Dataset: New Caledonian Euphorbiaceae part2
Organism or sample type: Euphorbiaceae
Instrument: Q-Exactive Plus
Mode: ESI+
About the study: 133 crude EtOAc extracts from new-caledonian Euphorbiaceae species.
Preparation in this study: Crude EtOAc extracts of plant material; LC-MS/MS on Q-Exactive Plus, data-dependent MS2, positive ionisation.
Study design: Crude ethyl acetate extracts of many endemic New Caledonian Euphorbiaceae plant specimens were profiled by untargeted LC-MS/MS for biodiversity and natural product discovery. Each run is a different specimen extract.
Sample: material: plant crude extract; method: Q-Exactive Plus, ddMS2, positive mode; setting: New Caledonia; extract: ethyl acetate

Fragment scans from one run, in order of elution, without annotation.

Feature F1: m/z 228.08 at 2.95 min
55.9351 <12%>
72.9377 <11%>
90.9481 <9%>
113.9639 <46%>
113.9757 <10%>
131.9741 <17%>
142.0072 <8%>
195.0804 <11%>
205.0648 <39%>
223.0754 <100%>

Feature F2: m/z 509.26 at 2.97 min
131.0491 <90%>
161.0595 <37%>
161.0961 <18%>
163.0751 <49%>
181.0857 <60%>
189.0908 <100%>
190.0944 <21%>
194.0937 <28%>
195.1009 <18%>
206.0936 <39%>

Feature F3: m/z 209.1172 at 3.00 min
67.0548 <34%>
79.0547 <57%>
81.0703 <44%>
93.0702 <96%>
95.0858 <100%>
107.0857 <73%>
135.1167 <79%>
145.1010 <64%>
163.1115 <47%>
203.9380 <30%>

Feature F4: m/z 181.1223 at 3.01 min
79.0547 <56%>
81.0704 <46%>
93.0702 <97%>
95.0858 <100%>
107.0857 <66%>
121.1012 <56%>
135.1168 <99%>
145.1010 <50%>
157.0107 <42%>
163.1114 <96%>

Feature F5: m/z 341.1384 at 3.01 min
114.0917 <29%>
137.0596 <100%>
175.0753 <21%>
187.0751 <34%>
189.0908 <21%>
239.0693 <31%>
263.1056 <31%>
270.0878 <29%>
271.0964 <38%>
291.1009 <73%>

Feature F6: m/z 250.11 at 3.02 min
81.0704 <31%>
93.0705 <30%>
95.0861 <28%>
131.0855 <35%>
133.1011 <33%>
145.1007 <28%>
147.1170 <34%>
203.9388 <28%>
226.9538 <42%>
250.1124 <100%>

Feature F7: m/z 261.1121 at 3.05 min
81.0704 <7%>
95.0858 <8%>
141.0696 <8%>
159.0804 <11%>
169.0641 <11%>
186.0672 <11%>
189.0908 <42%>
192.9622 <6%>
201.0907 <100%>
219.1013 <55%>

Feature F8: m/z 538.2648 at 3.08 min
105.0702 <5%>
133.0647 <10%>
161.0595 <40%>
165.0909 <4%>
192.0776 <4%>
193.0857 <100%>
194.0894 <6%>

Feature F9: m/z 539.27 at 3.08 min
105.0701 <6%>
133.0647 <11%>
161.0595 <40%>
162.0628 <7%>
165.0908 <5%>
192.0779 <4%>
193.0857 <100%>
194.0892 <21%>

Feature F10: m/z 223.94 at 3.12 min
55.9351 <12%>
62.0191 <100%>
71.9299 <17%>
90.9481 <12%>
93.0702 <16%>
155.9745 <28%>
156.9827 <11%>
165.0064 <27%>
165.0547 <16%>
177.9561 <18%>

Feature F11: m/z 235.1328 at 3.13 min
67.0548 <9%>
81.0703 <8%>
93.0702 <10%>
95.0494 <8%>
107.0857 <10%>
121.0648 <7%>
123.0441 <100%>
137.0596 <7%>
147.0803 <9%>
161.1321 <7%>

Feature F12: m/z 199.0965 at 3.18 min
74.0969 <5%>
125.0597 <17%>
128.9506 <7%>
153.0544 <16%>
168.0779 <100%>
169.0495 <7%>
169.0829 <8%>
183.0652 <15%>
184.0727 <26%>
199.0962 <36%>

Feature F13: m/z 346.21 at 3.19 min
64.0853 <34%>
64.0891 <18%>
87.8774 <4%>
114.0915 <18%>
167.0352 <4%>
186.9775 <5%>
248.7768 <4%>
253.0770 <4%>
321.8436 <4%>
346.2062 <100%>

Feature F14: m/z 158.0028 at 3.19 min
55.9351 <19%>
78.9975 <19%>
97.0079 <31%>
106.9922 <100%>
115.9642 <10%>
117.9596 <4%>
125.0026 <96%>
128.9508 <26%>
135.9453 <12%>
146.9612 <7%>

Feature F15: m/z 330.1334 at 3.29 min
121.0648 <13%>
136.0755 <7%>
163.0385 <5%>
178.0495 <12%>
298.1068 <100%>
299.1100 <8%>

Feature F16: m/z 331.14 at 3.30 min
121.0648 <18%>
136.0755 <11%>
163.0389 <7%>
178.0496 <17%>
298.1069 <100%>
299.1103 <39%>

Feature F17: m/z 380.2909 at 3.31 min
60.0562 <11%>
81.0703 <6%>
93.0702 <5%>
98.0967 <33%>
107.0858 <6%>
123.0916 <6%>
140.1180 <100%>
278.2215 <10%>
280.2381 <5%>
380.2899 <6%>

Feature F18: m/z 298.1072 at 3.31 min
93.0704 <7%>
121.0648 <100%>
122.0684 <5%>
136.0755 <22%>
163.0387 <26%>
178.0495 <65%>
247.0253 <7%>
275.0569 <5%>
298.1068 <57%>

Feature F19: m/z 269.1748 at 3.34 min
67.0548 <77%>
69.0706 <26%>
79.0547 <45%>
81.0703 <100%>
83.0860 <25%>
93.0702 <77%>
95.0858 <31%>
107.0856 <45%>
121.1012 <47%>
149.1321 <28%>

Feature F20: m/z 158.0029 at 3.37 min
55.9351 <20%>
78.9975 <18%>
97.0079 <31%>
106.9922 <98%>
115.9642 <11%>
117.9597 <5%>
125.0026 <100%>
128.9508 <25%>
135.9453 <12%>
146.9612 <6%>

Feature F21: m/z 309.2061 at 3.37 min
81.0704 <27%>
85.0653 <18%>
95.0859 <23%>
119.0857 <26%>
121.1012 <100%>
145.1011 <21%>
171.1166 <18%>
203.1793 <27%>
227.1792 <59%>
245.1897 <38%>

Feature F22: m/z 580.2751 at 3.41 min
105.0700 <6%>
133.0647 <12%>
161.0596 <33%>
165.0909 <7%>
175.0752 <5%>
193.0857 <100%>
194.0895 <4%>
428.1808 <4%>

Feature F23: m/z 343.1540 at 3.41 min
137.0598 <22%>
161.0595 <100%>
163.0755 <14%>
175.0753 <38%>
233.0959 <17%>
261.0911 <15%>
265.0855 <57%>
293.1172 <42%>
297.1119 <29%>
311.1273 <55%>

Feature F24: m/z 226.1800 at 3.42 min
69.0704 <33%>
81.0704 <66%>
83.0859 <77%>
95.0859 <54%>
97.1015 <47%>
107.0857 <42%>
121.1012 <35%>
163.1479 <51%>
180.1745 <100%>
226.1803 <29%>

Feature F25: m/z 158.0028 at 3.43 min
55.9350 <20%>
78.9974 <20%>
97.0078 <31%>
106.9920 <98%>
115.9641 <11%>
117.9594 <6%>
125.0024 <100%>
128.9506 <25%>
135.9451 <12%>
146.9610 <6%>

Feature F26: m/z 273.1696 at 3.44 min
55.0549 <22%>
57.0341 <16%>
67.0547 <18%>
79.0217 <14%>
79.0546 <14%>
83.0859 <28%>
97.1014 <100%>
107.0857 <35%>
125.0961 <99%>
135.0802 <16%>

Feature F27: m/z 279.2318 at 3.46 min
67.0548 <75%>
69.0704 <34%>
81.0703 <100%>
93.0702 <25%>
95.0858 <98%>
107.0856 <26%>
109.1014 <55%>
121.1011 <36%>
135.1168 <22%>
149.0232 <28%>

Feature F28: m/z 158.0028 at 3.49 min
55.9351 <20%>
78.9975 <19%>
97.0079 <31%>
106.9922 <100%>
115.9642 <13%>
117.9596 <6%>
125.0025 <100%>
128.9507 <24%>
135.9452 <13%>
146.9610 <5%>

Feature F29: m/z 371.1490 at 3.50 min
151.0384 <19%>
173.0594 <14%>
189.0913 <16%>
203.1063 <13%>
205.0854 <18%>
219.1014 <19%>
233.0804 <78%>
247.0961 <47%>
310.1190 <32%>
325.1428 <100%>

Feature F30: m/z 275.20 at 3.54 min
81.0702 <41%>
91.0546 <44%>
93.0701 <29%>
95.0855 <33%>
105.0699 <65%>
107.0855 <27%>
119.0855 <69%>
133.1009 <100%>
147.1163 <95%>
275.1993 <93%>

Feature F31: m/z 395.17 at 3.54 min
57.0703 <4%>
98.0965 <100%>
182.1532 <18%>
311.1163 <58%>

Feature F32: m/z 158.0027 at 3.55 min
55.9350 <20%>
78.9974 <20%>
97.0078 <30%>
106.9921 <93%>
115.9641 <12%>
117.9594 <5%>
125.0024 <100%>
128.9506 <24%>
135.9451 <11%>
146.9611 <7%>

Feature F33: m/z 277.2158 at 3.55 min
67.0547 <55%>
79.0546 <61%>
81.0702 <72%>
93.0701 <100%>
95.0858 <64%>
105.0700 <36%>
107.0855 <62%>
121.1011 <55%>
135.1167 <55%>
277.2151 <70%>

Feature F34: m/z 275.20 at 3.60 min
81.0703 <54%>
91.0546 <55%>
93.0704 <47%>
95.0857 <46%>
105.0700 <92%>
119.0856 <83%>
133.1011 <94%>
145.1014 <47%>
147.1167 <79%>
275.2007 <100%>

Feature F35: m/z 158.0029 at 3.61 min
55.9350 <19%>
78.9975 <19%>
97.0079 <30%>
106.9921 <100%>
115.9642 <13%>
117.9595 <5%>
125.0025 <99%>
128.9507 <23%>
135.9452 <11%>
146.9612 <6%>

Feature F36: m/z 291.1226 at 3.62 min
131.0853 <12%>
159.0801 <22%>
161.0956 <12%>
170.0725 <23%>
171.0804 <15%>
187.0753 <33%>
216.0771 <19%>
231.1012 <70%>
249.1118 <100%>
291.1222 <33%>

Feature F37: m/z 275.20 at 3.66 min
81.0702 <52%>
91.0545 <45%>
95.0857 <50%>
105.0700 <65%>
107.0857 <35%>
119.0855 <73%>
121.1013 <34%>
133.1010 <100%>
147.1165 <49%>
275.1998 <81%>

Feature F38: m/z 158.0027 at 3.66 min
55.9350 <20%>
78.9974 <20%>
97.0078 <30%>
106.9921 <100%>
115.9641 <14%>
117.9595 <6%>
125.0025 <96%>
128.9507 <24%>
135.9451 <12%>
146.9611 <7%>

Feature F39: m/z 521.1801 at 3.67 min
63.9574 <11%>
121.0284 <100%>
167.0702 <9%>
263.1062 <10%>
291.1001 <13%>
308.1035 <12%>
337.1055 <11%>
353.1015 <15%>
368.1246 <24%>
383.1485 <24%>

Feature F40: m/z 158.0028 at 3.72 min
55.9350 <18%>
74.9380 <6%>
78.9974 <20%>
97.0078 <31%>
106.9921 <100%>
115.9641 <15%>
117.9596 <6%>
125.0025 <99%>
128.9507 <22%>
135.9451 <12%>

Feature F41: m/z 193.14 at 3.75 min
100.0759 <7%>
119.0491 <100%>
120.0525 <15%>
193.1413 <11%>

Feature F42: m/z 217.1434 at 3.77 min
61.0112 <13%>
97.1014 <4%>
139.0000 <8%>
155.0699 <4%>
157.0107 <100%>
159.1165 <5%>
174.9846 <4%>

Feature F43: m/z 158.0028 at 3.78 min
55.9350 <18%>
78.9974 <18%>
97.0078 <31%>
106.9921 <94%>
115.9641 <14%>
117.9596 <6%>
125.0025 <100%>
128.9507 <22%>
135.9452 <11%>
146.9610 <7%>

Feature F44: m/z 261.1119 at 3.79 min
135.0231 <18%>
141.0697 <12%>
153.0335 <8%>
159.0803 <11%>
169.0644 <9%>
186.0674 <15%>
189.0908 <47%>
201.0907 <100%>
219.1012 <62%>
249.1274 <9%>

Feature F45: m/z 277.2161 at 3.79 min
81.0703 <100%>
95.0858 <84%>
107.0858 <59%>
109.1013 <76%>
121.1011 <77%>
123.1167 <74%>
135.1167 <79%>
231.2102 <74%>
241.1947 <56%>
259.2053 <55%>

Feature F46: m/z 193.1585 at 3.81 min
93.0700 <29%>
105.0698 <38%>
107.0856 <74%>
111.0804 <26%>
119.0854 <36%>
133.1008 <64%>
135.1165 <100%>
147.1165 <26%>
175.1476 <68%>
193.1583 <77%>

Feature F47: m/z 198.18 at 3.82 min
165.0541 <100%>
166.0573 <30%>

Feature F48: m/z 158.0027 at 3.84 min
55.9350 <18%>
74.9381 <6%>
78.9975 <20%>
97.0079 <30%>
106.9922 <100%>
115.9642 <16%>
117.9596 <7%>
125.0025 <97%>
128.9507 <22%>
135.9452 <11%>

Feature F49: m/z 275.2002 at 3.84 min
81.0704 <37%>
91.0546 <45%>
95.0858 <33%>
105.0702 <59%>
119.0857 <64%>
133.1011 <100%>
145.1008 <36%>
147.1167 <79%>
159.1164 <33%>
275.2002 <69%>

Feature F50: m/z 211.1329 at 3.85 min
55.0549 <25%>
67.0548 <25%>
81.0340 <100%>
81.0703 <38%>
83.0497 <39%>
83.0860 <38%>
91.0546 <27%>
95.0496 <30%>
105.0701 <28%>
119.0857 <28%>

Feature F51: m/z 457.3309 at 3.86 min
85.0652 <69%>
95.0859 <53%>
119.0857 <79%>
121.1013 <76%>
133.1011 <81%>
145.1009 <100%>
147.1168 <82%>
159.1169 <61%>
161.1323 <73%>
203.1430 <62%>

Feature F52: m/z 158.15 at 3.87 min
55.9351 <20%>
78.9975 <21%>
97.0079 <26%>
102.0916 <31%>
106.9922 <100%>
117.9596 <10%>
125.0025 <84%>
128.9507 <26%>
135.9452 <13%>
158.1538 <72%>

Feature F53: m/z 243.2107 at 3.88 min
95.0859 <22%>
119.0855 <18%>
121.1013 <17%>
145.1010 <17%>
147.1167 <19%>
159.1168 <22%>
161.1324 <15%>
173.1323 <48%>
187.1480 <45%>
243.2105 <100%>

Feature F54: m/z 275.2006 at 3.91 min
81.0704 <48%>
91.0547 <45%>
95.0858 <41%>
105.0703 <86%>
107.0859 <49%>
119.0858 <82%>
133.1012 <100%>
145.1012 <38%>
147.1168 <85%>
275.2004 <87%>

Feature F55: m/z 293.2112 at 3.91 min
67.0548 <60%>
81.0704 <91%>
93.0703 <54%>
95.0496 <100%>
95.0859 <82%>
105.0702 <47%>
107.0860 <70%>
121.1014 <52%>
275.1999 <49%>
293.2107 <79%>

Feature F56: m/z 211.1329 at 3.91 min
55.0550 <30%>
67.0549 <28%>
81.0340 <100%>
81.0704 <41%>
83.0496 <48%>
83.0860 <37%>
91.0547 <28%>
95.0495 <46%>
95.0860 <27%>
119.0859 <24%>

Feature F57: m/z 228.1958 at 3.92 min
55.0550 <20%>
67.0548 <44%>
69.0704 <25%>
81.0704 <50%>
83.0860 <41%>
95.0859 <100%>
97.1014 <27%>
109.1014 <74%>
175.1475 <16%>
212.0655 <43%>

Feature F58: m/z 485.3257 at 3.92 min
95.0859 <43%>
107.0857 <45%>
109.1015 <100%>
121.1013 <43%>
133.1010 <30%>
135.1171 <48%>
159.1166 <32%>
313.1809 <39%>
449.3043 <30%>
467.3206 <41%>

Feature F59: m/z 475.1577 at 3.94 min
81.0704 <3%>
114.0911 <4%>
119.0864 <2%>
147.1170 <2%>
183.1181 <2%>
206.1947 <2%>
228.2489 <2%>
290.2324 <2%>
475.1574 <100%>

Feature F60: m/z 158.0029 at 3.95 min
55.9351 <15%>
78.9975 <20%>
95.0495 <7%>
97.0079 <27%>
102.0916 <12%>
106.9922 <100%>
115.9642 <16%>
125.0026 <88%>
128.9508 <19%>
135.9453 <10%>

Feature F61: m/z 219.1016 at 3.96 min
131.0858 <28%>
134.9557 <29%>
157.0643 <21%>
159.0066 <26%>
159.0799 <26%>
174.0674 <45%>
189.0908 <100%>
201.0907 <49%>
201.1636 <27%>
219.1012 <47%>

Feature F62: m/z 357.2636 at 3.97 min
67.0548 <62%>
69.0705 <22%>
81.0703 <100%>
83.0859 <20%>
93.0702 <22%>
95.0859 <96%>
107.0857 <18%>
109.1013 <49%>
121.1013 <24%>
135.1166 <21%>

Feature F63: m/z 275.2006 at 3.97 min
81.0703 <51%>
91.0546 <45%>
93.0702 <41%>
95.0859 <34%>
105.0701 <65%>
119.0856 <78%>
133.1011 <97%>
145.1009 <33%>
147.1166 <66%>
275.2003 <100%>

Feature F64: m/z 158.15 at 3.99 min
55.9351 <21%>
78.9975 <20%>
97.0079 <30%>
102.0916 <10%>
106.9922 <100%>
117.9596 <8%>
125.0026 <97%>
128.9508 <26%>
135.9453 <13%>
158.1539 <20%>

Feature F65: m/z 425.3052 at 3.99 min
95.0859 <74%>
107.0858 <84%>
109.1014 <73%>
121.1012 <88%>
133.1012 <88%>
135.1168 <73%>
147.1167 <100%>
159.1169 <79%>
161.1325 <68%>
173.1323 <64%>

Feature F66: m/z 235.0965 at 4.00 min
123.0440 <5%>
202.0623 <22%>
220.0728 <95%>
221.0762 <7%>
235.0962 <100%>

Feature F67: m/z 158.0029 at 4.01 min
55.9351 <16%>
78.9975 <20%>
97.0079 <31%>
102.0917 <8%>
106.9922 <100%>
115.9643 <15%>
117.9597 <6%>
125.0026 <100%>
128.9508 <19%>
135.9453 <9%>

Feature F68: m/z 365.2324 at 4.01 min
81.0703 <83%>
93.0702 <47%>
95.0862 <44%>
105.0699 <35%>
107.0858 <49%>
119.0856 <45%>
121.1015 <45%>
145.1011 <100%>
227.1784 <35%>
269.1900 <35%>

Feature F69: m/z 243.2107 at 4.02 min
81.0704 <27%>
95.0858 <55%>
105.0702 <33%>
119.0854 <27%>
133.1011 <41%>
147.1167 <58%>
161.1323 <58%>
173.1322 <30%>
187.1479 <42%>
243.2104 <100%>

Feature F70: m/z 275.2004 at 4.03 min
81.0704 <43%>
91.0546 <50%>
93.0701 <42%>
95.0858 <35%>
105.0702 <87%>
119.0856 <76%>
133.1011 <100%>
145.1008 <37%>
147.1166 <81%>
275.2003 <88%>

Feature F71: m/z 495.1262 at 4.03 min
76.0280 <8%>
83.9411 <9%>
487.7729 <9%>
495.1261 <100%>

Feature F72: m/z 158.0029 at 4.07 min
55.9351 <15%>
78.9975 <20%>
97.0080 <28%>
102.0917 <6%>
106.9922 <100%>
115.9643 <16%>
117.9597 <8%>
125.0026 <89%>
128.9508 <19%>
135.9453 <10%>

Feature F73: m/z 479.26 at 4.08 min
98.0216 <6%>
198.0736 <6%>
255.0950 <100%>
256.0982 <71%>
257.0995 <17%>
479.2638 <4%>

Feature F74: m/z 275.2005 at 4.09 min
93.0701 <18%>
95.0860 <16%>
105.0702 <21%>
119.0856 <17%>
133.1016 <25%>
145.1011 <16%>
147.1167 <27%>
149.0960 <24%>
257.1895 <25%>
275.2001 <100%>

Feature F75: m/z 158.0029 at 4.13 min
55.9351 <16%>
74.9381 <7%>
78.9975 <20%>
97.0079 <30%>
106.9922 <100%>
115.9642 <18%>
117.9596 <7%>
125.0025 <100%>
128.9507 <20%>
135.9453 <9%>

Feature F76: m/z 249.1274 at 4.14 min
91.0546 <80%>
105.0337 <100%>
107.0492 <11%>
117.0699 <8%>
143.0853 <14%>
171.0803 <8%>
179.1064 <16%>
216.0935 <9%>
231.1162 <12%>
249.1285 <12%>

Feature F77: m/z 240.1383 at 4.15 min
91.0546 <75%>
95.0859 <57%>
106.0654 <57%>
149.0835 <43%>
155.0854 <30%>
195.1167 <87%>
197.1324 <47%>
212.1432 <100%>
223.1115 <20%>
240.1381 <86%>

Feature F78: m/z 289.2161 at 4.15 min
81.0704 <25%>
95.0859 <57%>
109.1014 <37%>
121.1012 <23%>
133.1012 <100%>
135.1168 <41%>
147.1166 <67%>
149.1325 <38%>
161.1323 <45%>
243.2106 <66%>

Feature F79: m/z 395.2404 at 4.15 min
63.9880 <10%>
81.0702 <3%>
95.0859 <3%>
98.0967 <65%>
182.1537 <10%>
311.1168 <34%>
335.2169 <6%>
395.2399 <100%>

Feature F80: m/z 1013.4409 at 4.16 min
186.0525 <12%>
240.0992 <23%>
365.1599 <7%>
383.1703 <10%>
428.2192 <16%>
430.1977 <12%>
438.2035 <5%>
456.2143 <32%>
474.2247 <100%>
475.2281 <11%>

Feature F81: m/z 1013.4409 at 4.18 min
186.0524 <15%>
240.0992 <27%>
383.1703 <12%>
428.2188 <15%>
430.1985 <13%>
456.2145 <33%>
457.2175 <12%>
474.2246 <100%>
475.2281 <39%>
519.2736 <16%>

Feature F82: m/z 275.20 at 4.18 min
81.0704 <55%>
91.0546 <43%>
93.0702 <33%>
95.0858 <40%>
105.0702 <76%>
107.0858 <39%>
119.0857 <80%>
133.1012 <100%>
147.1168 <74%>
275.2001 <96%>

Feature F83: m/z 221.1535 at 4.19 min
79.0548 <40%>
81.0704 <59%>
93.0702 <100%>
95.0858 <32%>
105.0701 <39%>
107.0858 <93%>
119.0856 <40%>
161.1323 <50%>
193.0859 <28%>
221.1534 <58%>

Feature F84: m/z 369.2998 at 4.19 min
57.0706 <87%>
67.0548 <58%>
69.0704 <41%>
81.0704 <100%>
93.0703 <59%>
95.0859 <83%>
107.0858 <46%>
109.1015 <48%>
121.1013 <52%>
135.1168 <40%>

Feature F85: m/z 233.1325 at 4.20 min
91.0546 <100%>
105.0702 <6%>
117.0700 <7%>
129.0699 <62%>
155.0854 <16%>
205.1012 <7%>
233.1326 <16%>

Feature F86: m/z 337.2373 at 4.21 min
67.0549 <56%>
81.0704 <93%>
83.0859 <57%>
93.0703 <65%>
95.0859 <53%>
111.0807 <90%>
133.1012 <49%>
147.1169 <75%>
165.1273 <62%>
277.2158 <100%>

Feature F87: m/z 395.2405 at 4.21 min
98.0967 <100%>
182.1539 <18%>
311.1167 <55%>
312.1191 <6%>
335.2183 <16%>
395.2404 <40%>

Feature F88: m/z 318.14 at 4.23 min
61.0115 <22%>
81.0703 <18%>
93.0698 <18%>
95.0860 <16%>
109.1015 <20%>
119.0859 <21%>
133.1011 <21%>
145.1017 <22%>
149.0603 <18%>
318.1389 <100%>

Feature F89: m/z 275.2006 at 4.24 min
67.0548 <34%>
81.0704 <52%>
91.0547 <53%>
93.0703 <33%>
95.0860 <42%>
105.0702 <86%>
119.0857 <91%>
133.1013 <100%>
147.1169 <77%>
275.2003 <98%>

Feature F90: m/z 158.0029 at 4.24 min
55.9351 <15%>
74.9381 <7%>
78.9976 <20%>
97.0080 <33%>
106.9923 <100%>
115.9643 <18%>
117.9597 <8%>
125.0027 <98%>
128.9509 <19%>
135.9454 <9%>

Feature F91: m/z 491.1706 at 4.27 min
121.0286 <100%>
131.0491 <7%>
161.0595 <7%>
176.0830 <17%>
193.0858 <5%>
194.0937 <11%>
459.1431 <20%>

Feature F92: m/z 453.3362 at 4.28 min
95.0859 <69%>
107.0859 <80%>
109.1014 <82%>
121.1014 <87%>
133.1012 <83%>
147.1168 <77%>
159.1169 <69%>
161.1325 <73%>
173.1326 <100%>
187.1481 <72%>

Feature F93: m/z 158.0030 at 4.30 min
55.9351 <13%>
74.9381 <7%>
78.9976 <19%>
97.0080 <29%>
106.9923 <100%>
115.9643 <19%>
117.9597 <9%>
125.0027 <94%>
128.9509 <17%>
135.9453 <7%>

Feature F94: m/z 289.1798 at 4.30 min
57.0342 <20%>
67.0549 <9%>
81.0704 <11%>
107.0859 <8%>
119.0857 <13%>
135.0804 <10%>
159.0805 <29%>
233.1535 <9%>
271.1693 <14%>
289.1795 <100%>

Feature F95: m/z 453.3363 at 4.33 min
95.0859 <54%>
107.0858 <39%>
109.1015 <67%>
119.0856 <40%>
121.1014 <49%>
147.1169 <46%>
159.1168 <37%>
187.1480 <56%>
205.1586 <59%>
453.3367 <100%>

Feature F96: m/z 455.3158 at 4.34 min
95.0859 <46%>
107.0858 <37%>
109.1013 <54%>
119.0859 <31%>
121.1012 <55%>
133.1012 <38%>
147.1161 <31%>
159.1169 <32%>
203.1426 <32%>
291.1946 <100%>

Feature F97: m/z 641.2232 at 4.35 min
503.1702 <41%>
521.1807 <24%>
531.1633 <31%>
545.1808 <18%>
547.1583 <26%>
549.1752 <13%>
563.1904 <100%>
564.1931 <16%>
581.2000 <33%>
591.1879 <14%>

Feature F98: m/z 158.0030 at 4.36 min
55.9351 <13%>
74.9381 <7%>
78.9975 <20%>
97.0080 <29%>
106.9922 <100%>
115.9643 <18%>
117.9597 <8%>
125.0026 <92%>
128.9508 <16%>
135.9454 <9%>

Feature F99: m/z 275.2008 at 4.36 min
67.0548 <36%>
81.0704 <44%>
91.0547 <53%>
93.0703 <34%>
95.0859 <34%>
105.0702 <81%>
119.0856 <88%>
133.1012 <98%>
147.1167 <69%>
275.2004 <100%>

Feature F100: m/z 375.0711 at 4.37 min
316.0565 <7%>
329.0288 <15%>
342.0367 <68%>
343.0412 <7%>
344.0523 <23%>
345.0230 <20%>
359.0401 <9%>
360.0471 <100%>
361.0507 <7%>
375.0706 <79%>
